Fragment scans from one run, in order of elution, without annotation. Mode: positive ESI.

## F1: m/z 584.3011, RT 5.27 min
over 15%:
584.2996
up to 15%:
148.0055; 159.1135; 527.3023; 528.3093; 560.2608; 566.2713; 578.2656; 582.2758; 582.3163

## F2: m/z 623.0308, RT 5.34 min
over 15%:
393.9683; 413.9803; 455.9887; 475.9917; 477.9883; 540.0045; 558.0170; 598.3112; 623.0321
up to 15%:
331.9542

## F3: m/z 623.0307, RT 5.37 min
over 15%:
393.9721; 455.9861; 475.9957; 477.9897; 540.0045; 558.0163; 623.0337
up to 15%:
331.9554; 413.9749; 415.9708

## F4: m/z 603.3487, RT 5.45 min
over 15%:
199.0233; 217.0333; 409.3042; 425.2980; 427.3148; 428.3238; 445.3293; 446.3315; 585.3337; 603.3461

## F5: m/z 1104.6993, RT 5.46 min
over 15%:
506.3297; 507.3329; 564.3322
up to 15%:
504.3100; 508.3345; 524.3404; 528.3186; 546.3225; 565.3309; 586.3143

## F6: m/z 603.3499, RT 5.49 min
over 15%:
199.0216; 217.0347; 425.3049; 427.3181; 428.3173; 429.3352; 430.3409; 445.3247; 447.3425; 600.3327

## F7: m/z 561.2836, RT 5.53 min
over 15%:
142.9387; 148.0042; 528.3142; 561.2806
up to 15%:
126.0214; 213.1675; 250.1120; 255.2117; 441.3253; 504.3158

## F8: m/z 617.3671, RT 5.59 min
over 15%:
199.0237; 217.0287; 439.3180; 440.3209; 441.3265; 455.9841; 477.9887; 540.0087; 558.0215; 561.2826

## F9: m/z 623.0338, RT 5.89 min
over 15%:
393.9670; 413.9756; 415.9679; 455.9836; 475.9933; 477.9908; 540.0057; 558.0142; 623.0319
up to 15%:
331.9536

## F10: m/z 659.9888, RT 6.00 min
over 15%:
483.3431; 484.3491; 602.3128
up to 15%:
217.0262; 481.2904; 481.3352; 482.3191; 485.3492; 486.3541; 501.3573

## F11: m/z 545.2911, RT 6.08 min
over 15%:
142.9381; 545.2858
up to 15%:
103.0543; 107.0870; 112.0782; 144.9369; 187.1498; 485.2821

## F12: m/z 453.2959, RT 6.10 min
over 15%:
453.2943
up to 15%:
133.0639; 134.9861; 228.9428; 255.1922; 257.2224; 279.2429; 282.2838; 395.2642; 448.1820

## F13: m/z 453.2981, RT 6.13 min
over 15%:
453.2975
up to 15%:
143.3482; 159.1205; 451.2489

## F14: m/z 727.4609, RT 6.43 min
over 15%:
727.4678
up to 15%:
140.0773; 184.0731; 216.9242

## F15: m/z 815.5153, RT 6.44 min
over 15%:
184.0733; 815.5075
up to 15%:
146.9820; 184.0389; 185.0676; 185.0841; 186.0797; 274.0599; 302.0600; 430.9033

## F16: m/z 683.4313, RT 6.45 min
over 15%:
683.4347
up to 15%:
140.9665; 184.0742; 200.9316; 259.0861; 353.2687; 355.2695; 502.4273; 622.0324; 623.0124

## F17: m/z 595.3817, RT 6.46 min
over 15%:
595.3801
up to 15%:
127.0361; 171.0689; 175.1321; 184.0756; 184.9805; 336.9472; 375.2017; 421.3166; 509.2648

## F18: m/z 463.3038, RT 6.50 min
over 15%:
294.3171; 463.3018
up to 15%:
135.0027; 155.0611; 171.0667; 184.0776; 294.2903; 312.2823; 337.1642; 389.9691

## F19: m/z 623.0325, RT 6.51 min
over 15%:
393.9698; 455.9912; 475.9926; 477.9908; 540.0079; 558.0133; 623.0327
up to 15%:
413.9796; 415.9785; 541.0108

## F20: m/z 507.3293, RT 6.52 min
over 15%:
507.3302
up to 15%:
171.0413; 176.1537; 184.0742; 449.2613

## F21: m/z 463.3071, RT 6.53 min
over 15%:
98.9905; 117.0733; 127.0432; 209.0916; 273.2156; 294.3158

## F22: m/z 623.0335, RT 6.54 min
over 15%:
393.9716; 413.9743; 455.9857; 475.9915; 477.9865; 540.0067; 558.0158; 623.0318
up to 15%:
351.9612; 415.9659

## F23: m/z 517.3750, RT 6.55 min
over 15%:
517.3732
up to 15%:
164.9940; 215.1704; 242.9726; 275.2259; 301.1389

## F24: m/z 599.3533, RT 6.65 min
over 15%:
423.3206; 424.3219
up to 15%:
181.0184; 199.0207; 217.0292; 341.2892; 425.3210; 443.3513; 473.3047; 597.3556

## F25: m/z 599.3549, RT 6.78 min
over 15%:
423.3226; 424.3231
up to 15%:
199.0254; 200.9523; 425.3364; 443.3412; 599.3476

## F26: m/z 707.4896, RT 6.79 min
over 15%:
707.4956
up to 15%:
184.0766; 252.9338; 366.1790; 425.2158; 530.3405; 644.0233

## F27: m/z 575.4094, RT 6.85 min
over 15%:
575.4150
up to 15%:
130.0540; 133.1154; 330.9229

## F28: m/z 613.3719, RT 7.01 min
over 15%:
437.3345; 438.3495
up to 15%:
135.0032; 164.9949; 199.0151; 216.9114; 264.2713; 439.2736; 439.3433; 556.2089

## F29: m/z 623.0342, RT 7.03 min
over 15%:
393.9686; 413.9777; 455.9845; 475.9900; 477.9908; 540.0044; 541.0073; 558.0182; 623.0315
up to 15%:
351.9567

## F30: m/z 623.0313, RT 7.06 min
over 15%:
331.9531; 393.9677; 413.9777; 415.9719; 455.9863; 475.9927; 477.9885; 540.0072; 558.0158; 623.0327

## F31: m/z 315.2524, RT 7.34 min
over 15%:
184.0735; 236.2379; 264.2685
up to 15%:
98.9838; 125.0029; 184.0310; 185.0780; 200.2004; 237.2468; 265.2703

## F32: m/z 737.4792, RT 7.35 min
over 15%:
184.0759; 486.4268; 487.3963; 487.4338; 610.4169; 611.4204; 669.4932; 670.4975
up to 15%:
146.9795; 488.4395

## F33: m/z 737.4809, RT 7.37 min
over 15%:
146.9824; 486.4267; 487.4327; 610.4165; 611.4221; 669.4967; 670.4949
up to 15%:
184.0734; 611.3577; 670.4190

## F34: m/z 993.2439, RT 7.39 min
over 15%:
184.0729; 610.4203; 669.4899; 670.4982
up to 15%:
486.4105; 486.4460; 611.4174; 669.2787; 671.4951; 693.4965

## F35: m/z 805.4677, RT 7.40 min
over 15%:
184.0740; 486.4232; 610.4177; 611.4196; 669.4869; 670.4969
up to 15%:
264.2780; 464.4179; 670.4299; 671.5041

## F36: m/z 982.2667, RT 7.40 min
over 15%:
184.0759; 647.5135; 669.4985; 670.4987
up to 15%:
610.4117; 611.4015; 648.4795; 648.5161; 670.3681; 671.5166

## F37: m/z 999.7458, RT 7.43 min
over 15%:
146.9850; 184.0716; 486.4260; 487.4288; 610.4236; 611.4195; 669.4888; 670.4935
up to 15%:
185.0776; 486.3084

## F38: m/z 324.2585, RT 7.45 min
over 15%:
184.0741; 264.2694
up to 15%:
124.9998; 185.0755; 186.0756; 200.2066; 236.2398; 265.2748; 266.2751

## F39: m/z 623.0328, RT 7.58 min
over 15%:
393.9706; 413.9748; 415.9695; 455.9881; 475.9962; 477.9879; 540.0044; 558.0193; 623.0331
up to 15%:
351.9569

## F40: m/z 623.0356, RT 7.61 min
over 15%:
393.9709; 455.9883; 475.9923; 477.9903; 540.0046; 558.0175; 623.0393
up to 15%:
351.9620; 413.9781; 415.9724

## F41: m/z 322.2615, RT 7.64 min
over 15%:
184.0734; 250.2531; 264.2654
up to 15%:
125.0028; 184.0401; 185.0821; 228.2334; 236.2285; 251.2569; 264.2281

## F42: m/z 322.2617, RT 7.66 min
over 15%:
184.0734; 250.2569; 264.2716
up to 15%:
98.9849; 125.0003; 185.0715; 228.2340; 251.2483; 264.2244; 265.2690

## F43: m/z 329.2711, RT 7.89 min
over 15%:
184.0746; 264.2666
up to 15%:
125.0023; 184.0254; 185.0811; 236.2467; 264.2059; 265.2478; 265.2761; 327.0829

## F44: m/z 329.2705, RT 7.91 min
over 15%:
184.0739; 264.2677
up to 15%:
125.0008; 185.0736; 228.2319; 265.2751; 266.2791

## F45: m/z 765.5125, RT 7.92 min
over 15%:
146.9843; 514.4559; 515.4569; 638.4508; 639.4562; 697.5233; 698.5273
up to 15%:
516.4698; 640.4578; 698.4756

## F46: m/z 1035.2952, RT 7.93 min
over 15%:
638.4501; 697.5247; 698.5265
up to 15%:
514.4577; 639.4151; 639.4588; 640.4583; 699.5319; 700.5394; 765.5208

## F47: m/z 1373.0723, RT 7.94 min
over 15%:
638.4517; 697.5253; 698.5288
up to 15%:
639.4561; 699.5349; 1373.0835

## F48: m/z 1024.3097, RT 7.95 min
over 15%:
184.0741; 675.5419; 697.5243; 698.5267
up to 15%:
185.0792; 638.4477; 639.4608; 675.4499; 676.5493; 699.5197

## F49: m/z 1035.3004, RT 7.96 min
over 15%:
638.4520; 697.5233; 698.5285
up to 15%:
184.0745; 514.4328; 515.4642; 639.4495; 699.5344

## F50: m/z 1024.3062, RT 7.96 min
over 15%:
184.0741; 675.5466; 697.5244
up to 15%:
185.0728; 638.4450; 639.4542; 676.5443; 698.4487; 698.5265; 699.5300

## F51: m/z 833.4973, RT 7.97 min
over 15%:
184.0750; 514.4497; 638.4568; 697.5238; 698.5218
up to 15%:
638.3549; 639.4573; 697.4040; 699.5322; 776.5837

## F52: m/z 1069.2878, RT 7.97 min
over 15%:
697.5229; 698.5244; 699.5268
up to 15%:
466.1521; 514.4709; 515.4602; 638.4017; 638.4467; 639.4316; 698.3690

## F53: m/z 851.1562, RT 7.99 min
over 15%:
638.4489; 639.4515; 697.5212; 698.5316
up to 15%:
514.4282; 514.4597; 638.3557; 697.3716; 698.4484; 699.5242

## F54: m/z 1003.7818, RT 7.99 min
over 15%:
638.4484; 697.5216; 698.5229
up to 15%:
639.3735; 639.4551; 697.3271; 698.3615; 699.5346; 700.5325; 1003.7776

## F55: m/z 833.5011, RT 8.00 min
over 15%:
146.9808; 184.0746; 514.4607; 515.4602; 638.4528; 639.4504; 652.6036; 653.5908; 697.5235; 698.5317

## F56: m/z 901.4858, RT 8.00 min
over 15%:
514.4640; 638.3572; 638.4374; 639.4589; 697.5196; 698.5142
up to 15%:
515.4515; 638.3195; 697.4257; 699.4962

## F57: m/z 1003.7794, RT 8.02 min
over 15%:
697.5225; 698.5261
up to 15%:
341.0037; 638.4390; 639.4606; 699.5096; 1003.7833

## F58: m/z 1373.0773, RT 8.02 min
over 15%:
638.4562; 697.5266; 698.5217; 699.5267
up to 15%:
184.0690; 514.4638; 639.4339; 639.4634; 698.4177; 1373.0831

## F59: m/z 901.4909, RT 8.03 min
over 15%:
514.4592; 638.4495; 639.4473; 697.5150; 698.5264
up to 15%:
184.0730; 515.4560; 638.3475; 697.3478; 699.5292

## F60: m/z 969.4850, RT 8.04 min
over 15%:
514.4583; 638.4493; 639.4531; 697.5340; 698.5307
up to 15%:
146.9829; 264.2660; 515.4608; 639.4092; 699.5333

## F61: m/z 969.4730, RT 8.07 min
over 15%:
146.9857; 514.4600; 515.4500; 638.4565; 639.4284; 639.4616; 697.5219; 698.4759; 698.5279
up to 15%:
699.5371

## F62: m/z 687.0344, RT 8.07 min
over 15%:
184.0742
up to 15%:
146.9843; 184.0265; 185.0778; 196.0763; 514.4604; 515.4280; 515.4548; 638.4524; 639.4660

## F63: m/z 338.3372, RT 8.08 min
over 15%:
184.0739; 264.2685; 265.2704
up to 15%:
98.9719; 125.0008; 185.0792; 228.2376; 236.2406; 264.2275

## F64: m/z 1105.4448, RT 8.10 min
over 15%:
226.9544; 638.4560; 639.4498; 697.5284; 698.5221; 699.5404
up to 15%:
184.0767; 514.4517; 698.3950; 778.6006

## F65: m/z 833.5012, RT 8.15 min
over 15%:
146.9837; 184.0764; 226.9509; 514.4570; 515.4569; 638.4421; 639.4659; 652.6097; 697.5181; 698.5247

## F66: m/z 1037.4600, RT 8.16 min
over 15%:
226.9550; 638.4454; 639.4595; 697.4082; 697.5270; 698.5243; 699.5305
up to 15%:
514.4412; 514.4697; 515.4583

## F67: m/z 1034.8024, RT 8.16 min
over 15%:
226.9500; 639.4633; 697.5241; 698.5315
up to 15%:
227.9534; 638.4479; 695.5287; 699.5317; 765.4933; 835.6498

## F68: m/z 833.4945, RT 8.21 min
over 15%:
146.9858; 184.0737; 514.4579; 515.4570; 638.4518; 639.4529; 652.6306; 697.5269; 698.5203; 776.5872

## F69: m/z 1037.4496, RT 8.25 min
over 15%:
360.3227; 361.3239; 697.5259
up to 15%:
226.9517; 362.3146; 638.4424; 639.4481; 698.5254; 699.5120; 836.6760

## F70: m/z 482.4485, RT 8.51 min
over 15%:
264.2675; 265.2721; 282.2802
up to 15%:
135.1235; 184.8810; 209.2053; 236.2347; 252.2675; 253.2742; 264.1923

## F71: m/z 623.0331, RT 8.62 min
over 15%:
331.9531; 393.9719; 415.9592; 455.9837; 475.9963; 477.9896; 540.0072; 558.0151; 623.0331
up to 15%:
413.9913

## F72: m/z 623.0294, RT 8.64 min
over 15%:
331.9508; 393.9704; 413.9774; 455.9919; 475.9999; 477.9842; 540.0059; 558.0189; 623.0262
up to 15%:
415.9710

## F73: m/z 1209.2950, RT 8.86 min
over 15%:
158.9678; 226.9518; 1207.2960; 1209.2864
up to 15%:
200.9567; 216.9199; 226.9174; 270.9734; 430.9134; 697.5258

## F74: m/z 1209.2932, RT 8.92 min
over 15%:
158.9671; 226.9518; 362.9244; 1207.2925; 1209.3054
up to 15%:
200.9507; 294.9476; 430.9126; 533.4838; 534.4595

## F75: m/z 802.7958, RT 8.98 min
over 15%:
184.0741; 200.9553; 226.9513
up to 15%:
135.0028; 158.9478; 158.9669; 216.9275; 270.9760; 336.9242; 362.9193

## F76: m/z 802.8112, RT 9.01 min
over 15%:
135.0028; 158.9636; 200.9526; 216.9263; 226.9512; 362.9287
up to 15%:
294.9289; 326.8788; 336.9221; 404.9143

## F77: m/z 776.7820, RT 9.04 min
over 15%:
174.9520; 200.9211; 200.9546; 226.9512; 310.9244; 336.9207
up to 15%:
158.9642; 434.8827; 437.1719; 652.4448

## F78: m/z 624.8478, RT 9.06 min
over 15%:
622.0253; 623.0288
up to 15%:
200.9524; 216.9238; 226.9504; 351.9577; 415.9801; 477.9955; 540.0123; 557.9948

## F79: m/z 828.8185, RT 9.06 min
over 15%:
158.9644; 184.0757; 200.9539; 216.9252; 218.9269; 226.9513; 420.8688
up to 15%:
352.8841; 352.9128; 420.8939

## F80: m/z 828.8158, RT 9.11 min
over 15%:
158.9670; 200.9555; 216.9221; 226.9521; 352.9037; 420.8919
up to 15%:
135.0051; 336.9328; 354.9467; 362.9336

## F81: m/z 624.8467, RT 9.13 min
over 15%:
622.0255; 623.0382
up to 15%:
158.9661; 200.9542; 216.9257; 226.9520; 455.9883; 477.9857; 539.9988; 621.9305

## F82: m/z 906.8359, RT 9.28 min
over 15%:
158.9686; 226.9519; 362.9271; 430.9074
up to 15%:
135.0045; 200.9530; 294.9394; 378.9105; 430.8250; 566.8757

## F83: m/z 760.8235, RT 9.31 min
over 15%:
158.9656; 200.9488; 216.9244; 218.9229; 226.9534; 294.9363; 352.8962
up to 15%:
226.9145; 362.9149; 420.8756

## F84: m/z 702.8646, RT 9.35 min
over 15%:
158.9656; 226.9503
up to 15%:
200.9537; 216.9294; 227.9549; 294.8676; 294.9416; 296.9905; 362.9266; 569.3706

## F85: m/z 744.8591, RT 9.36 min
over 15%:
200.9522; 226.9523; 336.9296
up to 15%:
158.9674; 201.9468; 218.9184; 270.9793; 337.9373; 404.9067; 540.8933

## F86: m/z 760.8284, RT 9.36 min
over 15%:
158.9655; 200.9550; 216.9211; 218.9209; 226.9532; 352.8997
up to 15%:
354.9130; 362.9369; 420.8478; 420.8723

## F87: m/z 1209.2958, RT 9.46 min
over 15%:
226.9510; 1207.3040; 1209.2987
up to 15%:
158.9640; 200.9536; 362.9231; 430.9090; 598.8459; 1207.0546; 1207.1633

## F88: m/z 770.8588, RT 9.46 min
over 15%:
158.9624; 226.9535
up to 15%:
200.9496; 216.9237; 227.9527; 236.2395; 294.9252; 362.8666; 362.9304; 498.9077

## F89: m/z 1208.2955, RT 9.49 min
over 15%:
226.9514; 1208.3021
up to 15%:
158.9658; 200.9608; 294.9325; 300.0645; 355.0665; 362.9184; 430.9066; 598.8624

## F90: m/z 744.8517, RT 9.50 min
over 15%:
200.9513; 226.9532; 270.9741; 336.9282
up to 15%:
135.0039; 158.9675; 216.9307; 268.9469; 404.9102; 472.8970

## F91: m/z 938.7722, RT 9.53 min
over 15%:
158.9640; 200.9535; 226.9535; 294.9335; 336.9271; 362.9314; 394.8720; 430.9060
up to 15%:
270.9721; 404.9135

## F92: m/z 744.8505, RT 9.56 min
over 15%:
200.9528; 226.9457; 270.9791; 336.9285
up to 15%:
135.0013; 158.9624; 216.9220; 265.9605; 268.9398; 404.9186

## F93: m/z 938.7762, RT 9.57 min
over 15%:
158.9689; 226.9537; 362.9201
up to 15%:
200.9538; 216.9163; 226.9047; 294.9389; 394.8872; 430.9135; 462.9022

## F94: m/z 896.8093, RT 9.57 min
over 15%:
158.9685; 216.9249; 218.9210; 226.9496; 352.8882; 362.9303; 420.8806
up to 15%:
200.9576; 336.9340; 354.8891

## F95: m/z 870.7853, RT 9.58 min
over 15%:
200.9534; 226.9514; 362.9336; 394.8910
up to 15%:
158.9569; 200.9206; 270.9772; 294.9325; 336.9297; 430.9260

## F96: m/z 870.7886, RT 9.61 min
over 15%:
158.9629; 200.9534; 226.9530; 362.9289
up to 15%:
270.9807; 294.9338; 326.8991; 430.9145; 462.8544; 566.8818

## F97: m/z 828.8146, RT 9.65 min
over 15%:
158.9664; 200.9557; 216.9247; 226.9523; 352.8929; 420.8777
up to 15%:
218.9153; 226.9192; 362.9316; 488.8745

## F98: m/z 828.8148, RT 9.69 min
over 15%:
158.9658; 216.9259; 226.9528; 352.8993
up to 15%:
200.9559; 218.9215; 354.8943; 362.9153; 420.8871; 430.9238

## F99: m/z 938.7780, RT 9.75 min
over 15%:
200.9565; 226.9527; 362.9249; 430.9182
up to 15%:
158.9670; 216.9249; 226.9107; 270.9773; 326.9016; 394.8841

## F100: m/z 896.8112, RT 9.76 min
over 15%:
158.9647; 200.9524; 216.9165; 226.9534; 352.8976; 420.8770
up to 15%:
218.9245; 270.9766; 354.8790; 488.8735

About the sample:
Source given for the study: animalia
Mass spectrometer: maXis
Preparation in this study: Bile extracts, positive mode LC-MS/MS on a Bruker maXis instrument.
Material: bile
Method: positive mode LC-MS/MS, maXis
Data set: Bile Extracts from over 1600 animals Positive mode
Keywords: Bile Acids, Animals, Bile Salts
